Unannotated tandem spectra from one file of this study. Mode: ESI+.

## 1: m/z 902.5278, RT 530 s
[(86.096 | 127); (146.982 | 231); (267.013 | 106); (303.922 | 101); (398.165 | 107); (467.353 | 115); (577.518 | 137); (599.502 | 628); (723.488 | 444); (782.566 | 1000)]

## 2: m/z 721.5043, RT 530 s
[(59.061 | 982); (184.073 | 1000); (185.077 | 100); (580.530 | 49)]

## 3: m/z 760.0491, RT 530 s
[(184.073 | 1000)]

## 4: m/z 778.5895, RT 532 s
[(116.144 | 1000); (184.073 | 33); (593.551 | 48)]

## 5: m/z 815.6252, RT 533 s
[(184.074 | 1000); (185.077 | 329); (186.078 | 231); (631.567 | 323)]

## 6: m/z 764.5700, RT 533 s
[(102.128 | 1000); (184.073 | 470); (185.078 | 95); (186.078 | 117)]

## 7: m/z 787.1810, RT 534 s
[(184.073 | 1000); (185.077 | 49)]

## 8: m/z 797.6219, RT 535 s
[(184.074 | 1000); (185.077 | 121)]

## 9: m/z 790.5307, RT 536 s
[(120.966 | 156); (164.008 | 444); (184.073 | 1000); (185.077 | 324); (186.078 | 366); (187.082 | 70); (341.305 | 101); (605.552 | 368); (627.540 | 86); (649.517 | 732); (747.495 | 205); (790.529 | 169)]

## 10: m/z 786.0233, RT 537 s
[(184.073 | 1000)]

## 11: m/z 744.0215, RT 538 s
[(81.070 | 31); (95.086 | 41); (265.253 | 87); (603.535 | 1000)]

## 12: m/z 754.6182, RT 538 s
[(97.033 | 33); (100.983 | 34); (105.991 | 38); (184.074 | 89); (203.153 | 35); (215.851 | 38); (262.227 | 63); (262.253 | 1000); (262.278 | 62); (544.547 | 54); (556.540 | 43); (574.552 | 207)]

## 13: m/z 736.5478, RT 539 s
[(74.097 | 1000); (135.059 | 41); (184.073 | 740); (185.078 | 229); (220.087 | 47); (262.253 | 830); (428.853 | 55); (457.135 | 49); (483.772 | 50); (510.482 | 50); (554.074 | 45); (574.555 | 58); (720.355 | 57)]

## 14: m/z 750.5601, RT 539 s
[(88.112 | 1000); (184.073 | 61)]

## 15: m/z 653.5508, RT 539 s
[(52.009 | 183); (71.966 | 240); (81.070 | 232); (134.864 | 226); (312.712 | 224); (442.987 | 249); (512.336 | 279); (653.551 | 1000)]

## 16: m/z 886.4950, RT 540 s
[(131.137 | 48); (187.156 | 42); (465.816 | 56); (632.963 | 58); (788.519 | 1000)]

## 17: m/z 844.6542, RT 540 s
[(87.927 | 32); (184.074 | 1000); (355.169 | 38); (411.048 | 35); (659.588 | 40); (715.470 | 42); (786.596 | 74)]

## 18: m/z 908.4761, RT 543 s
[(95.955 | 37); (149.874 | 38); (186.860 | 35); (316.830 | 36); (476.876 | 40); (547.579 | 38); (566.361 | 43); (659.054 | 42); (698.879 | 42); (702.012 | 50); (788.379 | 45); (788.519 | 1000); (908.478 | 52)]

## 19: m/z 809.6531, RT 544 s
[(146.982 | 33); (184.073 | 1000); (626.516 | 56)]

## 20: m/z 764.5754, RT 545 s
[(102.128 | 1000)]

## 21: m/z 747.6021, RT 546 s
[(184.074 | 1000); (185.077 | 248); (186.078 | 116); (604.534 | 49); (606.545 | 121)]

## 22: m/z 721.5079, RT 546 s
[(59.061 | 231); (184.074 | 1000); (185.077 | 124)]

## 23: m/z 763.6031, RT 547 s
[(86.097 | 35); (102.128 | 53); (184.073 | 1000); (185.077 | 149)]

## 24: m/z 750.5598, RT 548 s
[(88.112 | 1000); (184.073 | 46)]

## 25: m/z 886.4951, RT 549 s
[(63.952 | 41); (649.077 | 54); (788.517 | 1000); (799.519 | 226)]

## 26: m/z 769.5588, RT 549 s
[(81.070 | 33); (95.085 | 40); (109.101 | 40); (184.074 | 1000); (480.922 | 32); (600.539 | 33); (628.538 | 578); (629.552 | 280); (717.661 | 33)]

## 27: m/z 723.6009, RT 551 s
[(59.061 | 88); (184.074 | 1000); (185.077 | 366); (186.078 | 263)]

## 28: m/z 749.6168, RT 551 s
[(88.112 | 111); (184.073 | 1000); (185.077 | 359); (186.078 | 220)]

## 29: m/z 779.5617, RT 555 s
[(74.055 | 41); (92.893 | 54); (116.144 | 671); (117.147 | 93); (497.308 | 95); (538.154 | 61); (779.566 | 1000)]

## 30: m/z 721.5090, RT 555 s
[(59.061 | 98); (184.074 | 1000); (185.077 | 121)]

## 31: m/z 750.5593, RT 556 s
[(88.112 | 1000); (184.074 | 117); (185.077 | 39); (186.078 | 47)]

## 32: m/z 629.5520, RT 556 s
[(80.962 | 197); (158.116 | 224); (388.864 | 252); (629.550 | 1000)]

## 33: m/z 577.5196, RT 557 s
[(57.918 | 122); (97.101 | 163); (298.904 | 141); (577.516 | 1000)]

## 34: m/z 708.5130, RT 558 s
[(88.112 | 125); (163.920 | 104); (222.051 | 96); (324.299 | 104); (326.784 | 112); (495.264 | 675); (551.329 | 1000); (607.388 | 948); (663.451 | 669)]

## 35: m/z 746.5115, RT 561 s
[(184.073 | 1000)]

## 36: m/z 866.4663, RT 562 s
[(184.074 | 1000); (185.077 | 91); (315.090 | 64); (319.685 | 62); (465.062 | 61); (510.722 | 65); (541.517 | 61); (746.505 | 739)]

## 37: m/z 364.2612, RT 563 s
[(54.881 | 72); (266.285 | 979); (301.404 | 91); (364.261 | 1000)]

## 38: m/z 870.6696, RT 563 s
[(184.074 | 1000); (772.525 | 239); (812.607 | 47)]

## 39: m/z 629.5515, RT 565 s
[(53.999 | 106); (57.070 | 140); (67.054 | 138); (112.022 | 141); (310.376 | 165); (341.306 | 240); (545.651 | 159); (629.547 | 1000)]

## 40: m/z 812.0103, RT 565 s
[(184.073 | 1000)]

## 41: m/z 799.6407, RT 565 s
[(184.074 | 1000); (185.077 | 71)]

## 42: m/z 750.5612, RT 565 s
[(88.112 | 1000); (120.966 | 131); (164.008 | 367); (184.074 | 53); (441.238 | 54); (587.537 | 69); (609.520 | 62); (707.498 | 274)]

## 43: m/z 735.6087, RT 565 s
[(184.073 | 1000); (185.077 | 106)]

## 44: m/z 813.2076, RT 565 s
[(184.073 | 1000); (185.077 | 54)]

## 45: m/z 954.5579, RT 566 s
[(78.971 | 157); (172.945 | 181); (319.378 | 187); (355.354 | 183); (580.523 | 226); (651.529 | 996); (775.516 | 777); (797.648 | 200); (834.588 | 1000)]

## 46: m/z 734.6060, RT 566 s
[(184.073 | 1000)]

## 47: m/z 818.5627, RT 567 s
[(120.966 | 248); (164.009 | 792); (165.829 | 133); (184.073 | 245); (411.151 | 110); (612.023 | 121); (633.582 | 1000); (677.546 | 920); (733.924 | 124); (775.516 | 191); (818.562 | 226)]

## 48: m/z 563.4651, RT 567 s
[(85.101 | 66); (321.788 | 73); (355.673 | 65); (423.957 | 54); (433.202 | 91); (563.465 | 1000)]

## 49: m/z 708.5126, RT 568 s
[(87.928 | 180); (110.021 | 187); (137.844 | 179); (220.173 | 188); (294.750 | 213); (495.267 | 439); (551.327 | 927); (607.392 | 1000); (663.448 | 324)]

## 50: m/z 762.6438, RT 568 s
[(184.073 | 1000)]

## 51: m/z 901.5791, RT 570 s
[(65.092 | 118); (76.996 | 102); (203.786 | 103); (236.888 | 104); (292.264 | 142); (525.032 | 125); (554.357 | 115); (560.927 | 112); (589.109 | 117); (598.552 | 441); (620.776 | 104); (620.899 | 119); (684.552 | 125); (722.544 | 766); (781.623 | 1000)]

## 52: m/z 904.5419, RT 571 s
[(146.982 | 427); (298.701 | 119); (315.829 | 131); (368.878 | 110); (422.296 | 120); (549.727 | 117); (601.515 | 162); (642.211 | 123); (725.502 | 219); (784.585 | 1000)]

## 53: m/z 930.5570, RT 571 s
[(86.097 | 75); (146.982 | 299); (193.925 | 64); (274.018 | 69); (379.700 | 78); (474.453 | 65); (554.227 | 76); (627.534 | 554); (691.174 | 83); (751.520 | 554); (760.848 | 81); (786.731 | 82); (810.600 | 1000)]

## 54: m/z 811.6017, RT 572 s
[(86.097 | 45); (146.982 | 96); (184.073 | 1000); (628.535 | 81); (752.525 | 49); (811.597 | 40)]

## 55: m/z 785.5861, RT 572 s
[(184.074 | 1000)]

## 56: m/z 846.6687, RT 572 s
[(184.074 | 1000); (661.600 | 135); (788.620 | 141)]

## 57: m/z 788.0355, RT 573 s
[(184.073 | 1000)]

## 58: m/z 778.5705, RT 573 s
[(116.144 | 1000); (117.090 | 100); (193.155 | 98); (389.305 | 493); (390.277 | 196); (462.126 | 114); (480.281 | 100)]

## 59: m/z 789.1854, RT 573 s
[(184.073 | 1000); (185.077 | 50)]

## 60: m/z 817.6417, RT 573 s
[(184.073 | 1000); (185.077 | 329); (186.077 | 166); (633.584 | 130)]

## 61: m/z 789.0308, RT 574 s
[(184.073 | 1000); (185.077 | 36)]

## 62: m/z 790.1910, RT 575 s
[(184.073 | 1000); (185.077 | 156)]

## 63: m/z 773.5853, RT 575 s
[(184.073 | 1000); (185.077 | 119); (341.304 | 64); (342.308 | 104); (343.312 | 99); (344.314 | 48); (630.550 | 76); (631.553 | 81); (632.561 | 334)]

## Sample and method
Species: Homo sapiens
Acquired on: Thermo Q Exactive Orbitrap
Strain: 22Rv1
Material: prostate cancer cells
Extract: butanol-methanol 1:1
Genotype: THEM6 knockout 2 (CRISPR)
Run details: chromatography: Reversed phase; Acquity CSH C18 (100 x 2.1mm, 1.7um); condition: 22rv1_T6_KO2
Project: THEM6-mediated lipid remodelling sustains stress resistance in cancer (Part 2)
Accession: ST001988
